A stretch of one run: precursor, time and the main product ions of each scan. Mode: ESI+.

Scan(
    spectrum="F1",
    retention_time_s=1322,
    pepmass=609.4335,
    mzs=[607.209, 285.095, 267.263, 268.267, 107.067, 554.241, 428.106, 506.121, 309.177, 90.059, 297.098, 99.041, 381.329, 564.350, 291.116, 435.117, 508.103, 325.003, 503.329, 607.410, 111.040, 476.151, 339.176, 535.264, 95.084, 109.112, 283.193, 544.385, 107.966, 355.097, 436.121, 472.151, 479.138, 355.260, 429.291, 567.308],
    intensities=[100, 87, 82, 60, 59, 57, 56, 51, 44, 43, 43, 42, 42, 42, 41, 41, 41, 40, 40, 39, 38, 38, 37, 37, 36, 36, 36, 36, 36, 36, 36, 36, 36, 35, 35, 35]
)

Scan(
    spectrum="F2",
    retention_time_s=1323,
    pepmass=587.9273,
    mzs=[406.268, 267.272, 109.097, 555.312, 569.278, 358.195, 572.291, 335.270, 474.265, 586.285, 340.760, 306.117, 585.265, 399.039, 304.924, 105.067, 571.340, 259.114, 399.259, 271.713, 302.110, 312.277, 341.130, 426.356, 454.373, 111.068, 264.177, 316.094, 321.107, 468.097, 307.262, 269.092, 334.106, 309.208, 331.029, 486.106],
    intensities=[100, 72, 69, 63, 56, 53, 48, 47, 44, 43, 43, 42, 42, 41, 40, 39, 38, 38, 38, 37, 37, 37, 37, 37, 37, 36, 36, 36, 36, 36, 35, 34, 34, 33, 33, 33]
)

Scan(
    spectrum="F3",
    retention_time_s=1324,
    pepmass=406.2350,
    mzs=[406.233, 345.232, 120.076, 371.281, 107.073, 106.064, 270.052, 404.289, 129.054, 298.236, 288.105, 103.069, 347.249, 389.274, 91.052, 173.047, 289.098, 387.242, 254.090, 367.040, 109.097, 130.061, 283.203, 290.101, 286.119, 326.219, 148.129, 389.079, 287.110, 288.324, 376.120, 352.206, 359.103, 369.275, 302.121, 333.316],
    intensities=[100, 21, 16, 7, 7, 6, 6, 6, 6, 5, 5, 5, 5, 5, 5, 4, 4, 4, 4, 4, 4, 4, 4, 4, 4, 4, 4, 4, 4, 3, 3, 3, 3, 3, 3, 3]
)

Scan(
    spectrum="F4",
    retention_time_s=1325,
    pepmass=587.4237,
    mzs=[285.072, 413.330, 513.389, 431.377, 587.419, 338.098, 513.098, 267.283, 573.167, 521.165, 98.054, 394.382, 585.439, 446.231, 265.243, 354.175, 355.305, 432.324, 534.368, 390.156, 441.289, 280.952, 330.777, 572.404, 312.359, 331.197, 397.232, 399.124, 416.173, 508.085, 107.106, 319.014, 399.368, 426.381, 341.221, 353.194],
    intensities=[100, 65, 59, 51, 47, 43, 41, 35, 33, 29, 27, 27, 27, 27, 26, 26, 26, 26, 26, 25, 25, 24, 24, 24, 23, 23, 23, 23, 23, 23, 22, 22, 22, 22, 22, 22]
)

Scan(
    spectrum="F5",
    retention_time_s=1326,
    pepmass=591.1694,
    mzs=[285.075, 589.405, 297.076, 573.164, 286.076, 295.095, 574.151, 287.073, 289.060, 173.059, 147.045, 571.401, 415.256, 572.388, 589.157, 327.189, 453.172, 274.212, 373.108, 390.239, 588.338, 279.152, 486.244, 296.940, 298.075, 534.064, 553.271, 575.186, 473.317, 261.079, 426.383, 112.127, 267.055, 353.083, 416.108, 284.202],
    intensities=[100, 87, 49, 24, 21, 13, 10, 8, 7, 7, 7, 6, 6, 5, 5, 4, 4, 4, 4, 4, 4, 4, 3, 3, 3, 3, 3, 3, 3, 3, 3, 3, 3, 3, 3, 3]
)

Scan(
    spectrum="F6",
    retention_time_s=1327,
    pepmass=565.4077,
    mzs=[133.089, 109.093, 265.168, 563.432, 429.283, 309.172, 288.745, 406.240, 291.200, 395.293, 281.287, 91.054, 453.306, 470.223, 260.074, 267.270, 308.262, 389.187, 460.064, 507.100, 518.287, 319.208, 353.211, 358.244, 516.327, 105.051, 289.230, 302.014, 385.119, 355.261, 361.046, 130.040, 530.344, 111.017, 307.039, 89.055],
    intensities=[100, 92, 81, 78, 69, 65, 61, 56, 51, 51, 49, 48, 48, 48, 46, 45, 45, 45, 45, 45, 45, 44, 44, 44, 44, 43, 43, 43, 43, 42, 42, 41, 41, 40, 40, 39]
)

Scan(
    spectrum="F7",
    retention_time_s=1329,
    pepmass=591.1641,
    mzs=[285.075, 589.404, 297.082, 591.169, 573.152, 286.078, 279.061, 295.098, 298.072, 574.186, 280.062, 289.082, 267.058, 547.339, 455.305, 131.051, 307.095, 409.205, 173.073, 384.094, 588.332, 134.060, 201.063, 99.002, 299.089, 291.250, 556.128, 571.419, 467.122, 463.319],
    intensities=[100, 70, 57, 43, 31, 19, 16, 14, 12, 10, 9, 8, 6, 5, 5, 5, 5, 5, 4, 4, 4, 4, 4, 3, 3, 3, 3, 3, 3, 3]
)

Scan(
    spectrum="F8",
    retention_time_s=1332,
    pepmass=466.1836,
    mzs=[322.144, 266.122, 280.086, 267.130, 298.087, 446.123, 297.064, 464.282, 285.078, 466.190, 464.090, 323.140, 268.192, 286.086, 429.310, 367.295, 433.251, 409.340, 97.073, 382.312, 121.102, 335.016, 376.199, 131.074, 430.296, 165.995, 321.941, 353.117, 299.200, 332.214, 446.397, 329.191, 262.080, 349.309, 371.431, 95.042],
    intensities=[100, 70, 30, 25, 22, 19, 17, 17, 14, 14, 13, 12, 11, 11, 11, 11, 11, 10, 10, 10, 10, 10, 10, 9, 9, 9, 9, 9, 9, 9, 8, 8, 8, 8, 8, 7]
)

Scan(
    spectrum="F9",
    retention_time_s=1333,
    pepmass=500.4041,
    mzs=[356.311, 482.390, 483.387, 484.373, 262.182, 282.272, 373.333, 100.074, 357.334, 107.057, 346.047, 300.130, 200.204, 399.121, 388.247, 147.118, 483.242, 263.177, 426.101, 454.086, 457.319, 98.093, 275.229, 313.311, 364.200, 423.387, 302.068, 374.342, 208.797, 282.162, 396.112, 201.047, 277.292, 309.111, 450.212, 323.219],
    intensities=[100, 100, 67, 31, 30, 18, 17, 15, 14, 9, 9, 9, 8, 8, 8, 7, 7, 7, 7, 7, 7, 7, 7, 7, 7, 7, 7, 7, 7, 7, 7, 6, 6, 6, 6, 6]
)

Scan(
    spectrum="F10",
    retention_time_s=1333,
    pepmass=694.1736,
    mzs=[694.170, 410.099, 356.088, 357.090, 285.069, 286.076, 411.114, 398.096, 314.087, 297.071, 551.503, 287.097, 312.098, 279.059, 399.106, 676.154, 692.466, 542.150, 313.102, 481.243, 692.208, 270.033, 553.482, 353.114, 298.075, 271.095, 452.127, 173.053, 556.163, 133.082, 604.421, 552.525, 595.338, 558.133, 518.206, 267.075],
    intensities=[100, 35, 32, 10, 8, 7, 7, 5, 5, 5, 5, 4, 4, 3, 3, 3, 3, 3, 3, 3, 3, 3, 2, 2, 2, 2, 2, 2, 2, 2, 2, 2, 2, 2, 2, 2]
)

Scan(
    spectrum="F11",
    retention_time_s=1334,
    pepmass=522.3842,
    mzs=[522.379, 288.079, 520.169, 270.074, 344.076, 330.134, 300.082, 285.074, 267.260, 395.150, 386.125, 404.118, 136.078, 130.069, 373.097, 479.181, 289.108, 183.189, 478.250, 95.076, 491.093, 503.304, 343.080, 357.357, 505.133, 389.251, 119.088, 386.253, 105.061, 271.065, 462.188, 469.429, 297.201, 346.114, 504.300, 388.131],
    intensities=[100, 21, 19, 11, 8, 8, 7, 7, 6, 5, 5, 5, 4, 4, 4, 4, 4, 4, 4, 3, 3, 3, 3, 3, 3, 3, 3, 3, 3, 3, 3, 3, 3, 3, 3, 3]
)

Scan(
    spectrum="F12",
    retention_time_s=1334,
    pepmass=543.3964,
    mzs=[475.319, 292.052, 294.179, 493.336, 525.241, 476.319, 121.060, 283.167, 461.277, 353.070, 419.246, 481.284, 284.200, 523.182, 525.139, 524.324, 201.051, 111.112, 199.144, 305.266, 291.332, 506.169, 540.406, 470.326, 510.516, 267.226, 292.161, 325.204, 445.284, 494.243, 234.138, 344.230, 421.258, 431.272, 115.081, 153.100],
    intensities=[100, 72, 48, 45, 44, 32, 29, 28, 27, 26, 25, 24, 24, 23, 23, 22, 22, 21, 21, 21, 20, 20, 20, 19, 19, 19, 19, 19, 19, 19, 19, 19, 19, 19, 18, 18]
)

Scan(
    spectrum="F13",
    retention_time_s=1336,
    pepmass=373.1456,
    mzs=[355.130, 313.117, 303.098, 314.123, 331.125, 371.384, 332.128, 356.136, 311.108, 271.043, 255.084, 320.247, 276.095, 304.112, 354.236, 133.099, 365.102, 95.079, 353.271, 101.066, 121.097, 299.112, 295.132, 294.100, 114.124, 325.334, 341.134, 315.101, 321.173, 337.259, 288.171, 342.073, 105.065, 283.263, 324.116, 285.110],
    intensities=[100, 87, 72, 67, 64, 44, 30, 21, 20, 20, 16, 15, 15, 14, 14, 13, 12, 12, 12, 11, 11, 11, 11, 10, 10, 10, 10, 10, 10, 10, 9, 9, 9, 9, 8, 8]
)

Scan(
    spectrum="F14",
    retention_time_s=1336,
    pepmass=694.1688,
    mzs=[694.164, 410.104, 356.095, 297.078, 411.095, 551.497, 398.105, 357.085, 314.086, 286.086, 312.097, 552.508, 692.458, 309.118, 692.228, 280.062, 358.100, 445.249, 539.776, 285.087, 311.300, 91.048, 315.069, 450.301, 658.236, 691.330, 145.074, 201.105, 677.149, 313.116, 675.263, 679.340, 298.091, 665.120, 578.510, 571.203],
    intensities=[100, 33, 27, 11, 11, 11, 8, 8, 7, 6, 5, 5, 5, 4, 4, 4, 4, 3, 3, 3, 3, 3, 3, 3, 3, 3, 3, 3, 3, 3, 2, 2, 2, 2, 2, 2]
)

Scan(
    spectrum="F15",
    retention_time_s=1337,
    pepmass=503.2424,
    mzs=[297.072, 298.074, 501.346, 285.073, 301.181, 345.658, 291.238, 470.331, 449.260, 421.996, 321.261, 110.054, 105.073, 385.282, 371.188, 417.119, 195.135, 283.028, 482.358, 356.294, 426.167, 145.067, 271.060, 286.070, 295.354, 460.101, 267.130, 323.158, 331.240, 469.241, 343.217, 357.276, 174.053, 409.253, 255.061, 274.154],
    intensities=[100, 26, 12, 12, 7, 6, 6, 6, 5, 5, 5, 5, 5, 5, 5, 5, 4, 4, 4, 4, 4, 4, 4, 4, 4, 4, 4, 4, 4, 4, 4, 4, 4, 4, 4, 4]
)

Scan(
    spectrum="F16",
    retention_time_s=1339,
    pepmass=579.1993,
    mzs=[321.110, 577.416, 322.124, 285.079, 173.054, 309.100, 563.104, 297.074, 411.256, 561.166, 272.092, 275.098, 353.203, 260.094, 261.089, 303.089, 437.774, 560.396, 129.064, 131.088, 331.107, 427.257, 96.091, 395.275, 428.103, 264.174, 282.106, 457.157, 139.114, 301.212, 330.174, 546.242, 564.329, 271.157],
    intensities=[100, 13, 11, 11, 9, 7, 6, 6, 6, 5, 5, 5, 5, 4, 4, 4, 4, 4, 4, 4, 4, 4, 4, 4, 3, 3, 3, 3, 3, 3, 3, 3, 3, 3]
)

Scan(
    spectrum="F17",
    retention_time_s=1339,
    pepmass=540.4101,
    mzs=[525.060, 270.028, 523.386, 292.051, 297.078, 352.124, 508.104, 288.190, 367.104, 538.333, 99.070, 289.177, 271.026, 115.072, 271.164, 279.059, 310.065, 309.205, 269.206, 284.065, 403.255, 329.101, 337.270, 340.128, 461.518, 514.200, 525.415, 387.167, 424.281, 469.372, 509.095, 399.195, 430.124, 346.085, 370.215, 401.136],
    intensities=[100, 40, 34, 34, 29, 29, 28, 27, 26, 26, 23, 22, 21, 20, 20, 20, 20, 19, 19, 19, 19, 19, 19, 19, 19, 19, 19, 18, 18, 18, 18, 18, 18, 17, 17, 17]
)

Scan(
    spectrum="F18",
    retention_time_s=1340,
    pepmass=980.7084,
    mzs=[786.574, 389.112, 540.594, 587.195, 665.498, 775.236, 674.344, 335.219, 354.206, 738.162, 160.987, 377.145, 448.183, 724.246, 133.080, 382.098, 566.187, 787.605, 964.679, 173.054, 481.256, 541.127, 617.405, 392.252, 532.407, 382.945, 464.127, 518.110, 616.187, 628.138, 754.198, 346.103, 583.295, 669.189, 425.169, 575.098],
    intensities=[100, 95, 82, 80, 78, 77, 75, 71, 71, 66, 63, 63, 63, 63, 62, 62, 62, 62, 62, 60, 60, 60, 60, 57, 57, 55, 54, 54, 54, 54, 54, 52, 52, 52, 51, 51]
)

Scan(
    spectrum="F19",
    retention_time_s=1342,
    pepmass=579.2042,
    mzs=[321.117, 322.112, 577.416, 285.075, 271.090, 279.063, 297.094, 579.201, 272.088, 337.252, 119.080, 253.092, 537.160, 297.231, 301.183, 331.196, 271.208, 446.258, 110.106, 505.389, 309.192, 335.200, 281.236, 558.322, 251.082, 273.254, 525.434, 117.087, 276.046, 367.142, 263.111, 326.137, 436.180, 475.300, 147.103, 366.074],
    intensities=[100, 33, 21, 11, 10, 8, 8, 8, 7, 7, 6, 6, 6, 5, 5, 5, 5, 5, 5, 5, 5, 5, 5, 5, 4, 4, 4, 4, 4, 4, 4, 4, 4, 4, 4, 4]
)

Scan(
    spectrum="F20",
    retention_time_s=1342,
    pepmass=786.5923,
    mzs=[786.602, 184.072, 104.101, 389.805, 765.008, 759.527, 184.137, 458.334, 680.190, 769.377, 618.512, 365.258, 400.036, 307.249, 338.119, 280.067, 457.263, 355.311, 329.090, 478.272, 539.365, 293.074, 411.226, 494.586, 303.230, 343.110, 674.065, 125.004, 397.253, 481.336, 487.286, 545.069, 593.131, 634.713, 585.122, 616.992],
    intensities=[100, 4, 2, 2, 2, 2, 2, 1, 1, 1, 1, 1, 1, 1, 1, 1, 1, 1, 1, 1, 1, 1, 1, 1, 1, 1, 1, 1, 1, 1, 1, 1, 1, 1, 1, 1]
)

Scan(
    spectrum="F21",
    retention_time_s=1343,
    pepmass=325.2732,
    mzs=[307.267, 308.265, 95.080, 105.064, 277.245, 249.098, 91.057, 259.234, 145.093, 266.058, 96.061, 266.134, 97.007, 267.072, 280.183, 283.138, 109.133, 279.232, 296.297, 97.058, 139.107, 120.079, 261.042, 260.252, 123.138, 127.110, 290.276, 279.098, 184.195, 281.834, 294.779, 130.025, 295.369, 149.167, 307.832, 306.845],
    intensities=[100, 92, 67, 50, 46, 36, 34, 34, 33, 33, 30, 30, 29, 29, 28, 27, 26, 26, 26, 24, 24, 21, 21, 21, 20, 20, 19, 18, 16, 16, 16, 15, 14, 13, 13, 11]
)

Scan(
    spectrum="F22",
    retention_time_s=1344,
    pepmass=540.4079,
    mzs=[525.061, 523.380, 115.073, 538.337, 267.063, 292.055, 353.233, 173.060, 285.085, 371.249, 157.119, 286.092, 270.025, 458.329, 523.529, 331.229, 292.180, 367.270, 255.071, 411.205, 279.081, 344.074, 377.087, 254.103, 289.149, 431.158, 522.177, 121.019, 332.166, 409.179, 201.049, 271.067, 390.276, 538.513, 318.198, 352.110],
    intensities=[100, 75, 53, 42, 38, 36, 32, 28, 24, 24, 23, 22, 22, 21, 21, 19, 18, 18, 16, 16, 16, 16, 16, 15, 15, 15, 15, 14, 14, 14, 14, 14, 14, 14, 14, 14]
)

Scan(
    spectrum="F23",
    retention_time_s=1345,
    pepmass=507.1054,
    mzs=[507.108, 489.096, 414.294, 490.096, 461.103, 415.308, 505.330, 389.067, 462.103, 129.063, 377.098, 471.078, 105.086, 418.073, 119.087, 415.089, 321.255, 405.140, 329.104, 418.177, 106.081, 417.121, 493.148, 297.088, 404.050, 504.289, 413.059, 504.560, 119.011, 324.229, 446.259, 435.145, 491.105, 375.104, 354.206, 367.140],
    intensities=[100, 38, 17, 14, 7, 5, 5, 4, 4, 4, 4, 4, 4, 4, 3, 3, 3, 3, 3, 3, 3, 3, 3, 3, 3, 3, 3, 3, 3, 3, 3, 3, 3, 2, 2, 2]
)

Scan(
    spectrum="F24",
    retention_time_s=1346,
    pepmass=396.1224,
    mzs=[396.121, 130.063, 103.050, 131.066, 378.105],
    intensities=[100, 35, 3, 2, 1]
)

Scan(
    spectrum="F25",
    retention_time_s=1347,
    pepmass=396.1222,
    mzs=[396.121, 130.064, 131.066, 103.055, 267.063],
    intensities=[100, 35, 3, 2, 2]
)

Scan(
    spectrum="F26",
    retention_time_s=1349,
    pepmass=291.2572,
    mzs=[271.199, 93.067, 117.061, 264.171, 125.891],
    intensities=[100, 79, 53, 34, 26]
)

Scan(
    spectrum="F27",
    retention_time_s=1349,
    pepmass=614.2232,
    mzs=[365.245, 596.232, 110.062, 273.229, 323.241, 611.355, 598.135, 304.304, 154.081, 355.297, 415.256, 471.210, 578.441, 324.282, 418.149, 485.326, 569.200, 509.274, 565.157, 123.080, 265.188, 274.167, 368.088, 406.952, 611.966, 271.021, 341.236, 379.136, 525.639, 287.215, 289.233, 300.239, 325.275, 349.138, 372.357, 420.268],
    intensities=[100, 82, 81, 76, 73, 73, 71, 69, 68, 68, 65, 65, 65, 63, 62, 62, 62, 60, 60, 59, 59, 58, 58, 58, 58, 56, 56, 56, 56, 55, 55, 55, 55, 55, 55, 55]
)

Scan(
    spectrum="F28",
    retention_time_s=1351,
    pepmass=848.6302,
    mzs=[372.343, 457.134, 297.068, 525.353, 542.135, 567.210, 521.225, 481.192, 527.334, 284.117, 457.223, 255.941, 354.237, 380.331, 426.189, 299.254, 355.254, 393.117, 309.182, 355.062, 527.131, 379.234, 451.290, 482.262, 510.166, 550.499, 815.403, 819.392, 442.213, 718.545, 810.133, 271.051, 404.188, 604.127, 704.127, 399.354],
    intensities=[100, 82, 76, 68, 66, 63, 62, 61, 59, 58, 58, 55, 55, 55, 55, 54, 52, 52, 51, 51, 51, 49, 49, 49, 49, 49, 49, 49, 48, 48, 48, 46, 46, 46, 46, 45]
)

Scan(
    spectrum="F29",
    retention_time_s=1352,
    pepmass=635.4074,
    mzs=[599.375, 600.385, 633.460, 621.177, 416.132, 502.351, 533.437, 601.381, 633.169, 479.111, 575.785, 305.681, 367.198, 543.304, 598.339, 358.155, 267.065, 300.246, 388.262, 357.097, 617.365, 319.191, 133.096, 270.034, 287.109, 523.466, 387.183, 499.276, 554.332, 137.113, 291.095, 384.028, 544.179, 572.111, 311.186, 313.266],
    intensities=[100, 48, 18, 13, 12, 10, 10, 10, 9, 9, 9, 9, 9, 9, 8, 8, 8, 8, 8, 8, 8, 8, 8, 8, 8, 8, 7, 7, 7, 7, 7, 7, 7, 7, 7, 7]
)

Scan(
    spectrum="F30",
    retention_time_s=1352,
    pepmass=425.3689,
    mzs=[322.313, 323.305, 423.318, 105.064, 355.256, 409.225, 281.052, 106.069, 299.037, 370.185, 302.192, 133.098, 356.280, 297.080, 407.317, 410.259, 155.060, 363.045, 396.180, 408.315, 285.170, 384.410, 394.117, 373.272, 354.148, 366.140, 371.276, 325.154, 158.014, 265.091, 346.364, 361.171, 372.316, 389.292, 282.037, 337.930],
    intensities=[100, 13, 11, 10, 9, 9, 8, 7, 7, 7, 7, 6, 6, 6, 6, 6, 5, 5, 5, 5, 5, 5, 5, 5, 5, 5, 5, 5, 4, 4, 4, 4, 4, 4, 4, 4]
)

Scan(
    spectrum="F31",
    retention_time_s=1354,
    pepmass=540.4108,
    mzs=[523.377, 540.415, 99.077, 367.269, 524.383, 331.232, 157.116, 309.223, 349.267, 173.052, 291.227, 115.082, 117.093, 525.400, 457.343, 97.064, 292.051, 96.038, 504.344, 307.154, 293.205, 130.043, 327.096, 455.265, 538.301, 159.127, 57.023, 273.205, 292.218, 110.055, 314.291, 389.257, 379.286, 433.237, 270.047, 299.274],
    intensities=[100, 60, 31, 29, 19, 18, 17, 16, 16, 14, 14, 13, 13, 11, 11, 11, 10, 10, 9, 9, 9, 9, 9, 9, 9, 8, 8, 8, 8, 7, 7, 7, 7, 7, 7, 7]
)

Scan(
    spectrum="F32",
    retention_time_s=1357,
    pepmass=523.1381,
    mzs=[523.134, 459.122, 463.120, 435.107, 505.134, 479.137, 436.111, 408.088, 406.084, 432.095, 417.116, 478.090, 477.106, 506.140, 434.069, 521.182, 374.089, 407.091, 521.298, 391.088, 378.079, 433.118, 288.076, 461.100, 445.118, 464.112, 388.120, 420.089, 405.101, 480.111, 431.070, 444.114, 270.077, 289.073, 481.117, 297.084],
    intensities=[100, 32, 30, 26, 16, 14, 14, 12, 11, 10, 10, 9, 9, 9, 8, 8, 8, 8, 8, 7, 7, 7, 7, 7, 7, 6, 6, 6, 6, 5, 5, 5, 5, 5, 5, 5]
)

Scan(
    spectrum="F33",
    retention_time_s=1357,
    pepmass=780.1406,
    mzs=[484.076, 485.077, 440.078, 780.135, 329.041, 285.038, 441.104, 486.082, 330.033, 650.111, 486.246, 546.184, 368.979, 418.160, 535.149, 749.367, 291.203, 338.106, 665.053, 316.135, 419.327, 447.963, 518.252, 328.103, 453.388, 463.241, 513.259, 320.053, 557.147, 286.066, 456.008, 515.309, 764.148, 345.147, 420.264, 483.918],
    intensities=[100, 45, 31, 30, 28, 15, 14, 13, 13, 10, 10, 10, 9, 9, 9, 9, 8, 8, 8, 8, 8, 7, 7, 7, 7, 7, 7, 7, 7, 6, 6, 6, 6, 6, 6, 6]
)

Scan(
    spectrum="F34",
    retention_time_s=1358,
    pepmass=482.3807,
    mzs=[411.322, 429.337, 412.331, 430.326, 393.312, 105.059, 357.276, 107.081, 415.246, 341.352, 467.100, 482.387, 277.176, 385.288, 468.165, 115.070, 480.347, 273.248, 93.063, 91.047, 285.182, 394.328, 449.178, 330.150, 467.360, 265.194, 306.111, 371.229, 449.339, 417.277, 395.403, 417.407, 95.080, 281.207, 301.210, 480.247],
    intensities=[100, 66, 25, 21, 12, 9, 7, 7, 7, 7, 6, 6, 6, 6, 6, 6, 6, 5, 5, 5, 5, 5, 5, 5, 5, 5, 5, 5, 5, 4, 4, 4, 4, 4, 4, 4]
)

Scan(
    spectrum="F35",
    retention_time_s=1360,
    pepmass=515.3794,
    mzs=[274.094, 133.091, 482.406, 483.302, 482.119, 275.194, 105.067, 331.142, 275.834, 377.183, 460.280, 513.370, 281.164, 458.420, 110.056, 370.079, 418.218, 304.199, 413.224, 415.234, 340.135, 419.238, 431.273, 362.082, 173.154, 348.113, 370.328, 443.256, 453.193, 99.042, 385.174, 389.146, 470.343, 259.184, 355.283, 307.966],
    intensities=[100, 79, 69, 65, 62, 59, 58, 57, 56, 54, 54, 54, 52, 52, 51, 51, 50, 49, 49, 49, 47, 47, 47, 45, 44, 44, 44, 44, 44, 43, 43, 43, 43, 42, 41, 40]
)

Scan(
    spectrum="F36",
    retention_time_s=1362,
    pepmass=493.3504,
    mzs=[293.189, 459.278, 409.273, 280.144, 371.244, 410.324, 411.348, 122.098, 120.067, 458.354, 107.095, 491.316, 437.323, 477.275, 260.085, 267.100, 303.224, 355.265, 285.202, 439.343, 130.034, 398.123, 126.087, 274.244, 393.233, 268.140, 288.090, 440.222, 100.997, 450.094, 473.281, 420.205, 285.072, 362.256, 109.039, 321.227],
    intensities=[100, 92, 61, 59, 59, 57, 52, 51, 50, 50, 50, 49, 48, 48, 46, 46, 46, 46, 45, 45, 44, 43, 42, 42, 42, 41, 41, 41, 40, 40, 40, 39, 38, 37, 36, 35]
)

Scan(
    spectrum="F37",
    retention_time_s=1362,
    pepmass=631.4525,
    mzs=[297.068, 355.312, 533.429, 629.400, 631.445, 415.237, 319.032, 101.059, 321.132, 342.300, 546.616, 304.019, 461.281, 451.368, 502.860, 496.135, 327.194, 501.266, 270.030, 91.052, 96.033, 309.186, 311.318, 564.874, 403.255, 629.239, 283.180, 339.013, 334.140, 493.142, 555.266, 592.063, 598.311, 300.180, 341.319, 437.296],
    intensities=[100, 94, 78, 75, 69, 62, 56, 48, 48, 46, 46, 44, 44, 43, 43, 42, 42, 42, 41, 39, 39, 38, 38, 38, 37, 37, 34, 34, 33, 33, 33, 33, 33, 32, 32, 32]
)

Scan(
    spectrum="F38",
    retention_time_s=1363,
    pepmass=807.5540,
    mzs=[357.128, 95.081, 397.264, 323.220, 807.562, 365.206, 677.278, 397.121, 793.526, 113.104, 645.135, 121.101, 97.056, 804.240, 356.202, 423.282, 558.160, 564.206, 625.441, 117.076, 253.084, 322.109, 296.688, 406.074, 791.206, 274.286, 368.260, 468.231, 642.246, 93.063, 287.077, 381.143, 466.227, 647.444, 270.032, 625.296],
    intensities=[100, 96, 78, 72, 72, 64, 64, 61, 56, 53, 53, 52, 51, 50, 49, 49, 49, 49, 49, 48, 48, 48, 47, 47, 47, 46, 46, 46, 46, 44, 44, 44, 44, 44, 43, 43]
)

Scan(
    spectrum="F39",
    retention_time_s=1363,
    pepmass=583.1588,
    mzs=[285.074, 297.083, 569.082, 286.088, 287.085, 570.094, 267.064, 565.148, 269.071, 288.094, 321.079, 298.084, 268.058, 315.049, 173.061, 299.085, 566.141, 525.100, 109.090, 547.341, 279.071, 280.094, 281.068, 130.034, 521.177, 581.401, 93.066, 564.229, 361.173, 337.242, 373.217, 509.087, 581.189, 357.255, 367.805, 489.236],
    intensities=[100, 43, 33, 31, 18, 16, 14, 14, 11, 11, 11, 10, 8, 8, 8, 7, 7, 7, 7, 6, 6, 6, 6, 6, 6, 6, 6, 6, 5, 5, 5, 5, 5, 5, 5, 5]
)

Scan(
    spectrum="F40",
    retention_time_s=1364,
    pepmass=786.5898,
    mzs=[786.595, 124.999, 184.077, 362.240, 361.238, 770.531, 627.480, 738.991, 263.121, 460.154, 711.159, 425.258, 435.317, 457.347, 528.170, 98.984, 371.210, 397.196, 447.232, 505.324, 492.134, 696.329, 346.987, 311.139, 387.281, 402.227, 626.453, 706.444, 143.005, 186.067, 350.117, 355.282, 529.176, 751.372, 443.267, 446.966],
    intensities=[100, 4, 2, 1, 1, 1, 1, 1, 1, 1, 1, 1, 1, 1, 1, 1, 1, 1, 1, 1, 1, 1, 1, 1, 1, 1, 1, 1, 1, 1, 1, 1, 1, 1, 1, 1]
)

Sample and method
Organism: Bacteria (unidentified marine isolate)
MS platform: micrOTOF-Q II
Study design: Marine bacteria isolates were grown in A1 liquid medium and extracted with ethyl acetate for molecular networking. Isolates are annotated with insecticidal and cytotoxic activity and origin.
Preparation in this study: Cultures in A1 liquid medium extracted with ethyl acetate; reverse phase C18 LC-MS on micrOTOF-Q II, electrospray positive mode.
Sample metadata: material: bacterial culture extract; medium: A1 liquid medium; insecticidal activity class: B; extract: ethyl acetate; method: C18 reverse phase, ESI positive, micrOTOF-Q II
Dataset: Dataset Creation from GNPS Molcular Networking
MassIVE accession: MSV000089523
